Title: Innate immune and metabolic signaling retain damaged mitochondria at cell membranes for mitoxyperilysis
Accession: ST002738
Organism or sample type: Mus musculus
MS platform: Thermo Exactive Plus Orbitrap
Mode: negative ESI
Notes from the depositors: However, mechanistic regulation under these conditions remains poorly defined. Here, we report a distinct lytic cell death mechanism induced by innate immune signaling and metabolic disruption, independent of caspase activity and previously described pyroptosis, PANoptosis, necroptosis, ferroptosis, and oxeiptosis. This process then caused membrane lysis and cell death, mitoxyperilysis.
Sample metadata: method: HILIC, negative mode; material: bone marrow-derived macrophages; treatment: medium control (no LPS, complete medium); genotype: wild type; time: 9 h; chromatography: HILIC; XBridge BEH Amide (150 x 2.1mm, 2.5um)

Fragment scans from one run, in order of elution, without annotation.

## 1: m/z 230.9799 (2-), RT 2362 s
strong (>30%): 59.0133
medium (5-30%): 186.9908

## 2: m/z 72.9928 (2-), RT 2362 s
strong (>30%): 72.9928
weak (<5%): 53.6718 54.2222 54.2492 54.5972 59.3704 63.7883 78.7035

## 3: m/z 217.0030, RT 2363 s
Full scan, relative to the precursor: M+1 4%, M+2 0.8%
strong (>30%): 59.0133 174.9926
medium (5-30%): 217.0030

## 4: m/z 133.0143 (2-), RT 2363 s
strong (>30%): 71.0135 115.0038 133.0144
medium (5-30%): 72.9927
weak (<5%): 89.0243

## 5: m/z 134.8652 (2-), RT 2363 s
strong (>30%): 134.8655
weak (<5%): 71.6603 76.9697 91.0552 99.5034 107.0505 117.0078

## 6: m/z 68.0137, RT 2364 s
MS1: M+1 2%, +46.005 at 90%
strong (>30%): 50.0030 68.0138
weak (<5%): 65.9981

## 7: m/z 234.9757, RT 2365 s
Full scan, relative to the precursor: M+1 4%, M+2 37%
strong (>30%): 59.0133
medium (5-30%): 131.9728 175.9626

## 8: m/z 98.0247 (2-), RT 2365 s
strong (>30%): 98.0248
weak (<5%): 56.2026 56.3363 58.2460 59.6446 61.2706 62.3814 62.9411 63.3887 63.9053 65.0706 65.4016 70.0294 70.4366 72.7636 75.6258 76.2912 79.7545 93.1937 95.3759 114.9351

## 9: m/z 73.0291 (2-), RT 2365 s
strong (>30%): 73.0291
weak (<5%): 57.4384 58.3046 61.9000 62.6371 76.6684 88.2650

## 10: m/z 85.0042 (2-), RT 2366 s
strong (>30%): 85.0042
medium (5-30%): 57.9929
weak (<5%): 54.1650 60.9857 61.8067 78.0485 80.5230 82.1612 91.6329 97.3000 104.5462

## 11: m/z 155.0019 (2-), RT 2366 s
strong (>30%): 59.0132 172.9580
medium (5-30%): 56.0947 58.6046 59.7540 60.0380 72.9928 76.4130 77.3693 80.6839 84.0148 98.4580 99.3744 111.0814 137.0609 139.8924 163.4783 165.4507 168.7782

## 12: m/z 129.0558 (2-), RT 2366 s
strong (>30%): 59.0133 129.0558
medium (5-30%): 57.0340 83.0501 85.0294 85.0657 111.0453
weak (<5%): 61.3838 63.3789 63.9630 77.6262 77.7349 78.3167 79.3598 85.0319 90.9139 98.2708 108.8709 135.0796

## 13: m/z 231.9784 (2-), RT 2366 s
strong (>30%): 59.0133
weak (<5%): 187.9885

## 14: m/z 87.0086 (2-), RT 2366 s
strong (>30%): 87.0086
medium (5-30%): 50.8866 54.4531 64.7215 66.5700 68.6843 100.2201 102.0881

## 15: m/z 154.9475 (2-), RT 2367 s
strong (>30%): 154.9475
weak (<5%): 53.7942 58.4350 59.0133 69.1957 70.1509 71.2384 72.9926 75.3703 97.2376 113.0610 118.3466 131.4696 143.0655 172.9585

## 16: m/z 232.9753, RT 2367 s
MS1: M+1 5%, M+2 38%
strong (>30%): 59.0133
medium (5-30%): 188.9857

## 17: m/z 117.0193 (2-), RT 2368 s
strong (>30%): 73.0291
medium (5-30%): 99.0088 117.0194
weak (<5%): 59.0133

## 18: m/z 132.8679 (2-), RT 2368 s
strong (>30%): 115.0038 132.8680
medium (5-30%): 71.0135 72.9928
weak (<5%): 89.0243

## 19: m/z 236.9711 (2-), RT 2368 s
strong (>30%): 59.0133
medium (5-30%): 133.9682 177.9583 194.9817

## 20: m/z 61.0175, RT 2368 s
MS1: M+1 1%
strong (>30%): 61.0176
medium (5-30%): 60.9881
weak (<5%): 60.9926

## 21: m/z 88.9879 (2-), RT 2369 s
strong (>30%): 59.0133 60.9926 88.9879
medium (5-30%): 74.1170
weak (<5%): 54.4468 71.4596

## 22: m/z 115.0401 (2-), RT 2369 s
strong (>30%): 71.0498 115.0401
medium (5-30%): 59.0133 71.0134 97.0295

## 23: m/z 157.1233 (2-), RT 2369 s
strong (>30%): 157.1235
medium (5-30%): 75.0084 97.0658 113.0974 139.0766
weak (<5%): 53.0712 53.9490 54.5580 59.0131 65.7357 71.2326 71.8283 74.6846 79.9299 100.9047 103.9780 112.9226 113.0608 116.8620 129.9672 134.0313 142.5845 151.8047 152.9158 167.7953

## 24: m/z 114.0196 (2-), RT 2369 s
strong (>30%): 96.0091 114.0196
medium (5-30%): 52.0186 71.0134 72.0087 72.9928 134.9672
weak (<5%): 54.0088 55.7511 67.0145 82.4847 83.4340 92.3729 118.6664 123.6165 132.0356

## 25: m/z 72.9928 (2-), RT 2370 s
strong (>30%): 72.9928
weak (<5%): 50.4905 52.2044 57.4326 62.2593

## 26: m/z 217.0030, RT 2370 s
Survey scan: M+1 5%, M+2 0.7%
strong (>30%): 59.0133 174.9927
medium (5-30%): 217.0032

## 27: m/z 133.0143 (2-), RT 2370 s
strong (>30%): 71.0134 115.0037 133.0144
medium (5-30%): 72.9927 89.0243
weak (<5%): 59.0132

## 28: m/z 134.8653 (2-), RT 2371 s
strong (>30%): 134.8655
weak (<5%): 76.9697 91.0551

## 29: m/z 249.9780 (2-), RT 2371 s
strong (>30%): 130.9438 145.9673 165.9572
medium (5-30%): 59.0133 147.9467 189.9573 207.9678

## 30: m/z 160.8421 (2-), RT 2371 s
strong (>30%): 160.8422
medium (5-30%): 145.8910
weak (<5%): 56.6315 62.2576 62.7640 68.2351 75.7315 76.1691 78.1128 80.6337 85.4944 85.8514 114.2599 114.6315 117.0388 126.5378 139.4838 154.2850 164.0340
